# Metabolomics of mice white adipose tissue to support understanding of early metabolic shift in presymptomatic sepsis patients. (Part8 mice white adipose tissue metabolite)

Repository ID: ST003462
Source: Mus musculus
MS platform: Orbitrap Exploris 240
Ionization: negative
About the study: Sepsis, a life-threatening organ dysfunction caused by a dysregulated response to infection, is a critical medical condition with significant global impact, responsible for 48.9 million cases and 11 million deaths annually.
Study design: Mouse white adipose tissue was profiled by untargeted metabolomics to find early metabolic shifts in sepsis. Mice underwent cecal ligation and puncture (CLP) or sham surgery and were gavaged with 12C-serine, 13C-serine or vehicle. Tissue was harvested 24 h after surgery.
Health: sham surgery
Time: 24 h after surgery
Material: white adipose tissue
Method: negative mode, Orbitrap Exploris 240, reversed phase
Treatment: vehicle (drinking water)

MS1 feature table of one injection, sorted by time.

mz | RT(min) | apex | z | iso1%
486.786 | 7.92 | 4.8e4 | - | -
341.179 | 7.92 | 4.7e4 | - | -
275.906 | 7.93 | 7.2e4 | - | -
257.919 | 7.93 | 4.4e4 | - | -
530.792 | 7.93 | 4.2e4 | - | -
380.922 | 7.93 | 3.9e4 | - | -
357.922 | 7.93 | 2.9e4 | - | -
133.907 | 7.95 | 1.2e5 | - | -
219.951 | 7.95 | 8.9e4 | - | -
131.944 | 7.95 | 4.3e4 | - | -
181.908 | 7.95 | 3.5e4 | - | -
130.984 | 7.95 | 3.2e4 | - | -
666.841 | 7.95 | 2.8e4 | - | -
402.851 | 7.96 | 3.7e4 | - | -
312.172 | 7.96 | 3.5e4 | - | -
321.872 | 7.96 | 3.4e4 | - | -
515.823 | 7.96 | 3.3e4 | - | -
335.881 | 7.96 | 2.9e4 | - | -
223.134 | 7.97 | 1.2e5 | - | -
239.067 | 7.97 | 1.1e5 | - | -
418.041 | 7.97 | 9.0e4 | - | -
554.720 | 7.97 | 8.4e4 | - | -
430.066 | 7.97 | 7.1e4 | - | -
407.169 | 7.97 | 6.7e4 | - | -
622.707 | 7.97 | 5.7e4 | - | -
548.798 | 7.97 | 5.2e4 | - | -
446.161 | 7.97 | 4.7e4 | - | -
669.749 | 7.97 | 4.1e4 | - | -
278.890 | 7.97 | 4.0e4 | - | -
256.920 | 7.97 | 3.5e4 | - | -
538.826 | 7.97 | 3.4e4 | - | -
126.905 | 7.97 | 3.4e4 | - | -
466.796 | 7.97 | 3.1e4 | - | -
318.872 | 7.97 | 3.1e4 | - | -
407.879 | 7.97 | 3.0e4 | - | -
171.886 | 7.97 | 2.9e4 | - | -
211.134 | 7.98 | 6.1e4 | - | -
146.931 | 7.98 | 5.7e4 | - | -
191.932 | 7.98 | 5.3e4 | - | -
534.781 | 7.98 | 5.2e4 | - | -
